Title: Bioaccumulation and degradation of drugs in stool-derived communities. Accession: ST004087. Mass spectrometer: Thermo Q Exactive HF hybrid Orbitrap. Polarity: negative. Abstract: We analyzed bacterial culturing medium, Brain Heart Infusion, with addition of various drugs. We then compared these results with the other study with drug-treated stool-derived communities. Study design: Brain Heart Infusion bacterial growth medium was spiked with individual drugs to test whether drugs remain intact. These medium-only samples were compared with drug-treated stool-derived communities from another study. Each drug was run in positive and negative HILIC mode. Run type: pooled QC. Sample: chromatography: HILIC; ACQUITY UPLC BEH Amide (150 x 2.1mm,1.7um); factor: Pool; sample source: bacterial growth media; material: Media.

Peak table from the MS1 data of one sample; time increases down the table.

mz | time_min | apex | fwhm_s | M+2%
267.060 | 1.75 | 3.7e5 | 3 | -
362.092 | 1.75 | 3.2e5 | 6 | -
141.018 | 1.75 | 3.1e5 | 3 | -
204.981 | 1.75 | 2.6e5 | 5 | -
200.069 | 1.75 | 2.3e5 | 3 | -
127.050 | 1.75 | 2.3e5 | 3 | -
433.135 | 1.75 | 2.1e5 | 3 | -
116.542 | 1.75 | 1.8e5 | 3 | -
235.082 | 1.75 | 1.7e5 | 5 | -
232.932 | 1.75 | 1.6e5 | 3 | -
116.544 | 1.75 | 1.4e5 | 2 | -
191.049 | 1.76 | 7.4e5 | 4 | -
201.088 | 1.76 | 6.7e5 | 4 | -
329.135 | 1.76 | 5.9e5 | 5 | -
136.991 | 1.76 | 5.2e5 | 5 | -
471.185 | 1.76 | 4.2e5 | 5 | -
167.082 | 1.76 | 4.0e5 | 4 | -
540.176 | 1.76 | 4.0e5 | 3 | -
364.067 | 1.76 | 3.3e5 | 3 | -
139.050 | 1.76 | 3.3e5 | 3 | -
413.168 | 1.76 | 2.9e5 | 3 | -
273.146 | 1.76 | 2.9e5 | 8 | -
317.978 | 1.76 | 2.4e5 | 3 | -
421.135 | 1.76 | 2.4e5 | 2 | -
310.551 | 1.76 | 2.1e5 | 4 | -
313.651 | 1.76 | 2.0e5 | 4 | -
453.072 | 1.76 | 1.9e5 | 3 | -
269.114 | 1.76 | 1.8e5 | 6 | -
310.997 | 1.76 | 1.8e5 | 4 | -
595.285 | 1.76 | 1.7e5 | 4 | -
313.199 | 1.76 | 1.5e5 | 3 | -
181.061 | 1.76 | 1.4e5 | 3 | -
321.109 | 1.77 | 7.9e5 | 2 | -
148.043 | 1.77 | 6.2e5 | 4 | -
399.152 | 1.77 | 4.9e5 | 3 | -
411.225 | 1.77 | 4.3e5 | 5 | -
474.094 | 1.77 | 4.2e5 | 3 | -
411.152 | 1.77 | 2.6e5 | 3 | -
305.042 | 1.77 | 2.4e5 | 3 | -
247.039 | 1.77 | 2.0e5 | 3 | -
187.018 | 1.77 | 1.9e5 | 3 | -
202.018 | 1.77 | 1.6e5 | 3 | -
184.043 | 1.77 | 1.5e5 | 3 | -
299.125 | 1.77 | 1.5e5 | 5 | -
385.173 | 1.77 | 1.4e5 | 3 | -
403.129 | 1.77 | 1.3e5 | 3 | -
291.099 | 1.78 | 7.3e5 | 3 | -
330.089 | 1.78 | 2.7e5 | 4 | -
526.227 | 1.78 | 2.7e5 | 4 | -
190.072 | 1.78 | 1.7e5 | 4 | -
68.995 | 1.78 | 1.3e6 | 11 | -
358.144 | 1.78 | 3.6e5 | 4 | -
141.019 | 1.78 | 3.0e5 | 4 | -
349.076 | 1.78 | 2.1e5 | 6 | -
373.123 | 1.78 | 1.9e5 | 5 | -
290.115 | 1.79 | 5.8e5 | 3 | -
220.098 | 1.79 | 2.3e5 | 7 | -
440.143 | 1.79 | 2.0e5 | 5 | -
336.120 | 1.79 | 2.0e5 | 3 | -
146.045 | 1.79 | 1.7e5 | 23 | -
174.023 | 1.79 | 1.4e5 | 9 | -
377.120 | 1.80 | 1.2e6 | 2 | -
328.188 | 1.80 | 8.4e5 | 7 | -
360.178 | 1.80 | 3.0e5 | 4 | -
312.074 | 1.80 | 1.7e5 | 2 | -
348.178 | 1.80 | 6.6e5 | 3 | -
173.045 | 1.80 | 5.0e5 | 9 | -
356.122 | 1.80 | 4.8e5 | 7 | -
338.110 | 1.80 | 2.2e5 | 3 | -
333.094 | 1.80 | 2.0e5 | 2 | -
318.045 | 1.80 | 1.8e5 | 3 | -
162.042 | 1.81 | 4.1e5 | 3 | -
444.100 | 1.81 | 1.8e5 | 3 | -
404.183 | 1.81 | 1.3e5 | 3 | -
464.165 | 1.81 | 1.3e5 | 2 | -
330.107 | 1.82 | 5.9e5 | 3 | -
165.078 | 1.82 | 5.6e5 | 3 | -
250.057 | 1.82 | 2.8e5 | 3 | -
362.194 | 1.82 | 2.1e5 | 3 | -
211.083 | 1.82 | 1.3e5 | 3 | -
87.008 | 1.82 | 5.9e5 | 2 | -
313.134 | 1.82 | 4.9e5 | 3 | -
204.051 | 1.82 | 2.2e5 | 3 | -
184.074 | 1.82 | 2.1e5 | 3 | -
262.091 | 1.82 | 1.9e5 | 3 | -
314.136 | 1.82 | 1.8e5 | 9 | -
114.019 | 1.82 | 1.7e5 | 4 | -
350.143 | 1.83 | 2.4e5 | 3 | -
294.029 | 1.83 | 2.3e5 | 3 | -
309.101 | 1.83 | 2.2e5 | 3 | -
282.156 | 1.83 | 1.9e5 | 3 | -
330.078 | 1.83 | 1.6e5 | 3 | -
427.127 | 1.83 | 1.4e5 | 3 | -
143.046 | 1.84 | 1.0e6 | 4 | -
245.078 | 1.84 | 5.5e5 | 3 | -
169.061 | 1.84 | 1.7e5 | 3 | -
212.104 | 1.84 | 1.6e5 | 3 | -
425.241 | 1.85 | 1.1e6 | 8 | -
241.083 | 1.85 | 5.5e5 | 4 | -
184.061 | 1.85 | 6.2e5 | 3 | -
